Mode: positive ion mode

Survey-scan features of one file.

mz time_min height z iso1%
625.390 6.32 6.5e4 1 26
526.303 6.32 4.7e4 2 56
184.072 6.32 4.6e4 1 6
356.527 6.32 3.8e4 3 54
765.979 6.32 3.5e4 2 90
269.643 6.32 2.2e4 - -
269.163 6.32 1.5e4 - -
258.643 6.32 1.4e4 - -
557.798 6.32 1.4e4 2 52
277.665 6.32 1.3e4 2 39
565.784 6.32 1.2e4 1 24
351.202 6.32 1.1e4 3 61
297.146 6.32 8.9e3 2 37
459.249 6.32 9.6e4 1 18
309.624 6.32 5.1e4 2 32
597.282 6.32 3.9e4 - -
301.636 6.32 1.9e4 2 43
805.475 6.32 1.1e4 2 76
598.276 6.33 1.2e4 - -
318.618 6.33 1.0e4 - -
581.367 6.33 7.5e4 1 29
277.154 6.33 2.5e4 - -
528.322 6.33 2.5e4 2 57
240.099 6.33 1.0e4 - -
318.117 6.33 9.9e3 1 32
559.385 6.34 1.3e4 - -
544.337 6.34 6.0e4 1 22
603.296 6.34 2.1e4 1 22
537.338 6.35 9.7e4 1 24
280.657 6.35 5.2e4 - -
332.330 6.35 3.6e4 1 25
400.546 6.35 1.6e4 - -
604.438 6.35 8.9e3 - -
595.276 6.35 8.3e3 - -
104.108 6.36 1.2e5 1 5
399.249 6.36 3.4e4 - -
560.413 6.36 1.4e4 1 29
555.293 6.36 1.1e4 1 23
365.134 6.36 8.3e3 - -
471.331 6.36 2.7e4 - -
516.387 6.36 2.1e4 1 27
408.292 6.36 9.0e3 1 29
421.233 6.37 5.9e4 1 17
444.333 6.37 1.1e5 1 21
427.305 6.37 3.2e4 - -
472.361 6.37 3.2e4 1 25
214.918 6.37 2.7e4 - -
361.235 6.38 1.0e5 1 19
428.335 6.38 2.9e4 1 23
271.154 6.38 9.8e3 - -
125.985 6.38 9.7e4 1 3
383.278 6.38 2.3e4 - -
84.960 6.38 2.1e4 - -
142.976 6.38 2.0e4 - -
317.208 6.38 1.3e4 - -
143.996 6.38 1.2e4 - -
384.308 6.38 1.1e4 1 27
110.008 6.38 1.1e4 - -
507.297 6.39 9.9e3 2 42
369.354 6.40 1.0e4 - -
303.232 6.40 8.6e3 1 20
284.330 6.41 1.4e4 1 23
279.096 6.42 1.2e4 - -
301.608 6.42 1.0e4 2 33
518.257 6.43 1.4e5 1 18
278.607 6.43 1.2e4 - -
480.818 6.43 3.7e4 1 41
251.642 6.43 2.5e4 2 38
629.313 6.43 2.0e4 1 24
498.231 6.43 1.9e4 - -
536.228 6.43 1.3e4 1 29
959.609 6.43 1.1e4 - -
278.604 6.43 1.1e4 - -
518.761 6.43 1.1e4 - -
480.705 6.44 5.7e4 - -
997.556 6.44 3.3e4 1 47
459.246 6.44 2.6e4 - -
457.204 6.44 2.1e4 - -
308.295 6.44 2.0e4 1 22
322.632 6.44 1.5e4 2 36
520.306 6.44 9.6e4 2 50
521.308 6.44 1.4e4 - -
426.570 6.44 1.2e4 - -
512.317 6.44 1.2e4 2 64
539.281 6.44 1.1e4 2 56
544.576 6.45 5.4e4 - -
422.303 6.45 1.9e4 1 23
289.654 6.45 1.4e4 - -
623.297 6.45 1.1e4 1 31
560.312 6.45 7.2e4 1 21
485.264 6.45 4.7e4 1 23
239.633 6.45 3.1e4 - -
757.921 6.45 8.6e3 2 73
541.329 6.46 4.7e4 2 51
606.307 6.46 4.6e4 1 26
272.666 6.46 3.4e4 2 41
470.288 6.46 1.1e4 2 72
497.752 6.46 8.6e3 - -
522.771 6.46 1.3e5 1 33
522.886 6.46 8.5e4 - -
523.890 6.46 4.9e4 - -
955.548 6.46 3.7e4 1 55
435.219 6.46 1.6e4 - -
184.073 6.46 1.5e4 - -
917.600 6.46 1.3e4 1 40
478.281 6.47 8.5e4 2 48
272.669 6.47 3.2e4 2 43
524.002 6.47 2.6e4 - -
364.259 6.47 1.9e4 - -
717.946 6.47 1.8e4 2 74
998.585 6.47 1.5e4 1 37
508.288 6.47 9.6e3 2 48
458.780 6.47 9.2e3 - -
510.285 6.47 8.7e3 2 61
438.783 6.47 1.0e5 - -
266.287 6.47 9.1e4 - -
439.795 6.47 4.4e4 - -
284.295 6.47 3.2e4 1 22
491.310 6.47 2.4e4 2 60
230.638 6.47 1.3e4 2 40
736.919 6.47 1.2e4 2 85
870.491 6.47 9.6e3 1 42
395.255 6.47 9.2e3 - -
266.284 6.48 8.9e4 1 19
913.533 6.48 5.0e4 1 47
482.582 6.48 4.2e4 1 5
420.287 6.48 3.8e4 1 20
417.237 6.48 2.9e4 1 21
875.585 6.48 1.8e4 1 44
251.152 6.48 1.2e4 - -
247.630 6.48 1.2e4 - -
449.785 6.48 1.1e4 1 28
736.909 6.48 1.1e4 2 94
460.500 6.48 8.8e3 - -
457.274 6.48 1.4e5 2 44
260.661 6.48 6.6e4 - -
456.218 6.48 3.4e4 - -
479.302 6.48 2.8e4 2 55
474.228 6.48 2.1e4 - -
476.747 6.48 1.3e4 - -
494.219 6.48 1.3e4 1 36
694.889 6.48 8.4e3 2 70
451.212 6.49 1.2e4 - -
522.250 6.49 2.4e4 - -
506.274 6.49 1.4e4 1 51
257.601 6.49 1.4e4 2 24
539.239 6.50 1.2e4 1 28
502.309 6.50 7.4e4 - -
279.093 6.51 5.2e4 1 11
321.211 6.51 1.8e4 - -
198.937 6.51 1.5e4 - -
231.906 6.51 1.1e4 - -
548.372 6.52 1.9e4 1 26
414.357 6.52 9.0e3 1 27
572.370 6.52 4.3e4 1 31
594.353 6.52 1.9e4 - -
305.664 6.52 8.3e3 - -
518.258 6.53 3.0e4 - -
272.669 6.54 1.2e4 2 50
406.274 6.54 2.2e4 1 24
342.336 6.55 1.0e4 - -
452.374 6.55 2.0e4 1 30
274.656 6.56 1.3e4 - -
411.092 6.56 1.1e4 1 32
510.356 6.56 9.1e4 1 22
581.306 6.57 9.4e3 - -
512.309 6.59 9.8e3 2 64
252.643 6.59 1.0e4 - -
524.297 6.60 4.8e4 - -
358.367 6.60 3.8e4 1 23
486.297 6.61 1.5e5 1 18
725.555 6.61 1.6e4 1 41
270.609 6.61 1.1e4 - -
414.357 6.61 1.1e4 1 29
546.339 6.61 9.9e3 - -
459.219 6.61 1.1e5 1 16
464.532 6.61 1.1e5 1 14
251.636 6.61 1.0e5 2 24
502.265 6.61 7.0e4 1 19
464.703 6.61 3.9e4 - -
464.814 6.61 2.4e4 1 32
483.288 6.61 2.3e4 2 54
292.300 6.61 2.1e4 1 21
482.233 6.61 1.5e4 - -
443.248 6.61 1.4e4 - -
441.211 6.61 1.1e4 - -
565.256 6.61 8.3e3 1 31
506.338 6.62 9.8e4 - -
441.206 6.62 1.1e4 1 27
505.318 6.62 9.6e3 2 53
310.311 6.62 8.2e3 - -
530.359 6.62 1.2e5 1 19
243.647 6.62 1.5e4 2 38
273.667 6.63 5.7e4 2 27
528.342 6.63 1.4e4 1 22
508.604 6.63 1.3e4 - -
592.331 6.63 8.4e3 1 29
570.353 6.63 1.1e5 1 22
293.665 6.64 4.5e4 2 30
368.352 6.64 1.8e4 - -
